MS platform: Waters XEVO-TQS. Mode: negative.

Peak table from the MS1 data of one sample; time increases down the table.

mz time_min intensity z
253.261 3.18 1.8e6 -
140.713 3.22 4.7e6 -
498.887 3.22 4.3e6 -
171.124 3.22 2.8e6 -
163.825 3.22 2.5e6 -
479.299 3.22 2.4e6 -
171.892 3.22 2.1e6 -
172.084 3.22 2.0e6 -
136.936 3.22 1.7e6 -
135.719 3.22 1.5e6 -
217.283 3.27 7.2e6 -
217.347 3.27 6.1e6 -
186.809 3.27 5.0e6 -
187.065 3.27 4.8e6 -
187.001 3.27 4.7e6 -
88.662 3.27 4.4e6 -
186.873 3.27 4.4e6 -
477.699 3.27 3.8e6 -
88.918 3.27 3.6e6 -
124.131 3.27 3.5e6 -
186.617 3.27 3.1e6 -
180.215 3.27 2.7e6 -
89.238 3.27 2.7e6 -
171.636 3.27 2.4e6 -
147.244 3.27 2.2e6 -
171.828 3.27 2.2e6 -
233.031 3.27 2.0e6 -
212.865 3.27 1.7e6 -
156.847 3.27 1.6e6 -
165.362 3.27 1.4e6 -
88.726 3.31 5.3e6 -
89.046 3.31 3.7e6 -
88.790 3.31 3.6e6 -
89.174 3.31 3.5e6 -
88.854 3.31 3.5e6 -
88.598 3.31 3.5e6 -
89.110 3.31 3.4e6 -
187.129 3.31 3.3e6 -
186.681 3.31 3.2e6 -
88.982 3.31 3.0e6 -
283.670 3.31 3.0e6 -
172.212 3.31 2.9e6 -
171.764 3.31 1.7e6 -
246.860 3.31 1.6e6 -
89.302 3.31 1.5e6 -
256.526 3.31 1.4e6 -
179.447 3.36 6.1e6 -
479.043 3.36 2.1e6 -
172.020 3.36 2.0e6 -
232.903 3.36 1.7e6 -
499.143 3.36 1.6e6 -
253.069 3.36 1.4e6 -
399.091 3.36 1.3e6 -
216.450 3.40 6.6e6 -
141.097 3.40 6.2e6 -
136.808 3.40 1.7e6 -
216.578 3.44 9.2e6 -
254.798 3.44 7.8e6 -
216.514 3.44 7.8e6 -
62.027 3.44 6.7e6 -
61.771 3.44 6.6e6 -
61.579 3.44 5.4e6 -
216.386 3.44 3.8e6 -
62.283 3.44 3.3e6 -
61.451 3.44 2.2e6 -
232.775 3.44 2.2e6 -
284.118 3.44 1.9e6 -
187.961 3.49 6.9e6 -
62.091 3.49 6.7e6 -
130.213 3.49 6.0e6 -
130.277 3.49 5.6e6 -
129.957 3.49 5.5e6 -
130.149 3.49 5.2e6 -
130.021 3.49 5.1e6 -
129.893 3.49 4.7e6 -
146.987 3.49 3.8e6 -
129.829 3.49 3.7e6 -
130.341 3.49 3.6e6 -
130.406 3.49 3.2e6 -
233.160 3.49 2.5e6 -
147.115 3.49 2.3e6 -
498.503 3.49 2.2e6 -
498.631 3.49 1.9e6 -
632.412 3.49 1.4e6 -
169.139 3.49 1.2e6 -
127.973 3.53 8.1e6 -
188.153 3.53 6.9e6 -
188.025 3.53 6.5e6 -
128.101 3.53 6.3e6 -
217.987 3.53 5.6e6 -
187.769 3.53 5.3e6 -
217.923 3.53 5.1e6 -
187.577 3.53 4.9e6 -
130.085 3.53 4.9e6 -
218.051 3.53 4.6e6 -
218.115 3.53 4.3e6 -
217.731 3.53 3.7e6 -
218.307 3.53 3.7e6 -
218.179 3.53 3.4e6 -
129.701 3.53 3.3e6 -
214.850 3.53 3.2e6 -
129.637 3.53 3.1e6 -
366.891 3.53 2.7e6 -
129.573 3.53 2.3e6 -
282.582 3.53 2.1e6 -
477.635 3.53 2.1e6 -
129.509 3.53 1.4e6 -
214.530 3.53 1.1e6 -
283.286 3.58 7.2e6 -
283.222 3.58 6.5e6 -
127.909 3.58 6.4e6 -
122.018 3.58 3.9e6 -
119.201 3.58 2.0e6 -
126.244 3.58 2.0e6 -
118.689 3.58 1.9e6 -
252.749 3.58 1.8e6 -
255.822 3.58 1.2e6 -
134.887 3.58 1.2e6 -
282.006 3.58 1.0e6 -
120.482 3.62 1.1e7 -
166.002 3.62 9.7e6 -
166.130 3.62 8.6e6 -
166.066 3.62 8.3e6 -
165.938 3.62 8.2e6 -
165.874 3.62 7.9e6 -
165.746 3.62 7.1e6 -
165.490 3.62 6.8e6 -
165.682 3.62 5.8e6 -
166.258 3.62 5.7e6 -
166.194 3.62 5.4e6 -
121.442 3.62 4.4e6 -
166.322 3.62 3.7e6 -
121.890 3.62 3.4e6 -
137.000 3.62 1.9e6 -
214.914 3.62 1.8e6 -
632.604 3.62 1.2e6 -
310.813 3.62 1.1e6 -
254.926 3.66 8.9e6 -
255.054 3.66 8.7e6 -
255.118 3.66 8.2e6 -
449.917 3.66 6.8e6 -
449.981 3.66 6.7e6 -
114.976 3.66 5.9e6 -
117.089 3.66 5.4e6 -
478.467 3.66 4.4e6 -
449.661 3.66 4.0e6 -
116.833 3.66 3.8e6 -
94.808 3.66 3.5e6 -
116.512 3.66 3.1e6 -
478.915 3.66 2.9e6 -
117.217 3.66 2.8e6 -
265.041 3.66 2.7e6 -
479.363 3.66 2.6e6 -
117.153 3.66 2.6e6 -
264.849 3.66 2.4e6 -
479.107 3.66 2.3e6 -
266.769 3.66 1.6e6 -
119.265 3.66 1.5e6 -
255.182 3.71 1.1e7 -
450.109 3.71 8.1e6 -
450.302 3.71 7.7e6 -
477.955 3.71 5.8e6 -
478.211 3.71 5.7e6 -
283.414 3.71 5.6e6 -
477.891 3.71 4.9e6 -
478.147 3.71 4.7e6 -
478.019 3.71 4.6e6 -
282.646 3.71 3.5e6 -
479.427 3.71 2.5e6 -
264.977 3.71 1.7e6 -
451.646 3.71 1.7e6 -
94.744 3.71 1.6e6 -
256.398 3.71 1.6e6 -
116.384 3.71 1.5e6 -
253.326 3.71 1.3e6 -
227.206 3.71 1.1e6 -
254.990 3.75 8.3e6 -
449.789 3.75 7.7e6 -
478.339 3.75 6.3e6 -
478.275 3.75 6.3e6 -
61.579 3.75 5.0e6 -
478.531 3.75 4.9e6 -
478.595 3.75 4.9e6 -
449.725 3.75 4.7e6 -
129.765 3.75 4.7e6 -
114.848 3.75 4.7e6 -
114.720 3.75 4.6e6 -
477.827 3.75 4.3e6 -
478.723 3.75 3.8e6 -
478.787 3.75 3.2e6 -
478.851 3.75 3.0e6 -
116.640 3.75 2.9e6 -
451.582 3.75 2.8e6 -
284.182 3.75 2.5e6 -
94.616 3.75 2.3e6 -
399.091 3.75 2.0e6 -
479.235 3.75 1.9e6 -
94.936 3.75 1.8e6 -
95.128 3.75 1.8e6 -
135.847 3.75 1.4e6 -
227.334 3.75 1.4e6 -
450.173 3.80 7.7e6 -
449.853 3.80 7.1e6 -
115.168 3.80 6.2e6 -
283.350 3.80 5.9e6 -
450.622 3.80 5.6e6 -
115.104 3.80 4.8e6 -
114.912 3.80 4.7e6 -
114.656 3.80 4.7e6 -
114.784 3.80 4.7e6 -
478.659 3.80 3.6e6 -
116.704 3.80 2.9e6 -
256.270 3.80 2.8e6 -
116.769 3.80 2.8e6 -
115.232 3.80 2.7e6 -
479.171 3.80 2.5e6 -
451.390 3.80 2.3e6 -
265.105 3.80 2.3e6 -
118.625 3.80 1.9e6 -
498.759 3.80 1.8e6 -
451.966 3.80 1.6e6 -
499.079 3.80 1.6e6 -
311.005 3.80 1.6e6 -
256.526 3.80 1.4e6 -
179.382 3.84 7.8e6 -
450.045 3.84 6.4e6 -
115.040 3.84 6.4e6 -
61.899 3.84 6.0e6 -
478.979 3.84 3.0e6 -
118.945 3.84 2.0e6 -
252.877 3.84 1.7e6 -
256.142 3.84 1.4e6 -
62.155 3.88 7.6e6 -
119.137 3.88 4.0e6 -
62.283 3.88 3.3e6 -
146.923 3.88 2.9e6 -
119.073 3.88 2.8e6 -
118.817 3.88 2.7e6 -
95.000 3.88 2.5e6 -
114.464 3.88 2.5e6 -
479.555 3.88 2.1e6 -
399.155 3.88 2.0e6 -
172.852 3.88 2.0e6 -
253.133 3.88 1.9e6 -
119.009 3.88 1.9e6 -
172.724 3.88 1.9e6 -
632.156 3.88 1.4e6 -
213.057 3.88 1.0e6 -
477.763 3.93 4.5e6 -
449.597 3.93 2.1e6 -
125.540 3.93 2.1e6 -
118.753 3.93 1.8e6 -
256.462 3.93 1.3e6 -
311.262 3.93 9.8e5 -
114.528 3.97 3.9e6 -
123.683 3.97 3.1e6 -
178.422 3.97 2.4e6 -
498.951 3.97 2.2e6 -
498.439 3.97 1.8e6 -
451.774 3.97 1.4e6 -
253.390 4.01 2.4e6 -
256.334 4.01 2.1e6 -
269.138 4.01 1.2e6 -
116.576 4.06 3.3e6 -
173.044 4.06 1.5e6 -
61.963 4.10 7.0e6 -
114.592 4.10 3.6e6 -
179.831 4.10 2.5e6 -
146.731 4.10 2.5e6 -
146.795 4.10 2.4e6 -
173.108 4.10 1.7e6 -
255.886 4.10 1.6e6 -
61.707 4.15 6.3e6 -
146.987 4.15 3.6e6 -
147.115 4.15 3.4e6 -
147.051 4.15 3.0e6 -
146.667 4.15 2.5e6 -
146.603 4.15 2.2e6 -
146.539 4.15 1.8e6 -
126.180 4.15 1.4e6 -
89.046 4.15 1.3e6 -
61.835 4.19 7.0e6 -
61.643 4.19 4.6e6 -
115.296 4.19 2.9e6 -
61.451 4.19 2.1e6 -
498.503 4.19 1.8e6 -
174.773 4.19 1.7e6 -
136.744 4.19 1.7e6 -
325.217 4.19 1.3e6 -
125.476 4.23 1.6e6 -
269.010 4.23 1.6e6 -
252.749 4.23 1.4e6 -
158.768 4.28 4.1e6 -
181.239 4.28 4.0e6 -
159.024 4.28 4.0e6 -
140.393 4.28 1.4e6 -
174.645 4.28 1.4e6 -
241.162 4.28 1.2e6 -
451.262 4.32 9.5e6 -
140.649 4.32 8.3e6 -
451.390 4.32 4.8e6 -
451.454 4.32 4.7e6 -
451.518 4.32 4.5e6 -
451.326 4.32 4.2e6 -
158.832 4.32 3.4e6 -
254.542 4.32 3.0e6 -
159.152 4.32 3.0e6 -
451.582 4.32 2.9e6 -
158.575 4.32 2.8e6 -
116.128 4.32 2.3e6 -
180.919 4.37 5.4e6 -
181.175 4.37 4.0e6 -
180.855 4.37 3.9e6 -
218.051 4.37 3.8e6 -
181.047 4.37 3.7e6 -
180.983 4.37 3.6e6 -
201.022 4.37 3.3e6 -
181.367 4.37 3.2e6 -
201.214 4.37 3.0e6 -
181.111 4.37 2.8e6 -
88.854 4.37 2.3e6 -
180.151 4.37 2.2e6 -
180.599 4.37 2.1e6 -
115.744 4.37 2.1e6 -
180.727 4.37 2.0e6 -
217.603 4.37 1.7e6 -
179.767 4.37 1.7e6 -
115.872 4.37 1.6e6 -
201.086 4.41 2.7e6 -
124.195 4.41 2.6e6 -
479.363 4.41 1.8e6 -
284.374 4.41 1.6e6 -
200.573 4.41 1.5e6 -
216.386 4.45 4.7e6 -
217.923 4.45 2.6e6 -
125.796 4.45 2.6e6 -
217.475 4.45 2.5e6 -
253.005 4.45 2.3e6 -
115.936 4.45 2.2e6 -
116.384 4.45 1.7e6 -
123.555 4.45 1.7e6 -
478.979 4.45 1.5e6 -
174.965 4.45 1.5e6 -
214.722 4.45 9.9e5 -
62.283 4.50 2.8e6 -
201.150 4.50 2.2e6 -
179.703 4.50 2.0e6 -
200.894 4.50 2.0e6 -
314.975 4.50 1.6e6 -
398.835 4.50 1.6e6 -
174.901 4.50 1.3e6 -
135.783 4.50 9.3e5 -
216.450 4.54 8.2e6 -
217.411 4.54 4.2e6 -
116.961 4.54 4.0e6 -
218.179 4.54 2.2e6 -
217.987 4.54 2.0e6 -
283.670 4.54 1.9e6 -
498.311 4.54 1.7e6 -
253.069 4.54 1.5e6 -
146.731 4.54 1.4e6 -
146.795 4.54 1.3e6 -
232.647 4.54 1.1e6 -
283.862 4.54 1.1e6 -
217.347 4.59 7.4e6 -
200.958 4.59 3.3e6 -
200.765 4.59 2.4e6 -
233.224 4.59 1.9e6 -
398.707 4.59 1.6e6 -
498.887 4.59 1.6e6 -
232.903 4.59 1.5e6 -
123.427 4.59 1.3e6 -
216.514 4.63 1.0e7 -
211.265 4.63 6.5e6 -
62.219 4.63 6.1e6 -
211.457 4.63 2.9e6 -
211.585 4.63 2.9e6 -
146.987 4.63 2.4e6 -
232.967 4.63 2.4e6 -
125.988 4.63 2.3e6 -
116.064 4.63 2.2e6 -
233.096 4.63 2.1e6 -
232.711 4.63 1.9e6 -
233.031 4.63 1.7e6 -
232.839 4.63 1.6e6 -
146.859 4.63 1.3e6 -
137.000 4.63 1.1e6 -
174.773 4.63 9.9e5 -
217.283 4.67 1.1e7 -
211.137 4.67 8.7e6 -
210.945 4.67 8.1e6 -
211.201 4.67 6.6e6 -
210.561 4.67 5.8e6 -
211.329 4.67 5.4e6 -
210.689 4.67 5.3e6 -
61.579 4.67 4.8e6 -
61.643 4.67 4.3e6 -
210.433 4.67 3.3e6 -
211.841 4.67 3.0e6 -
210.497 4.67 2.9e6 -
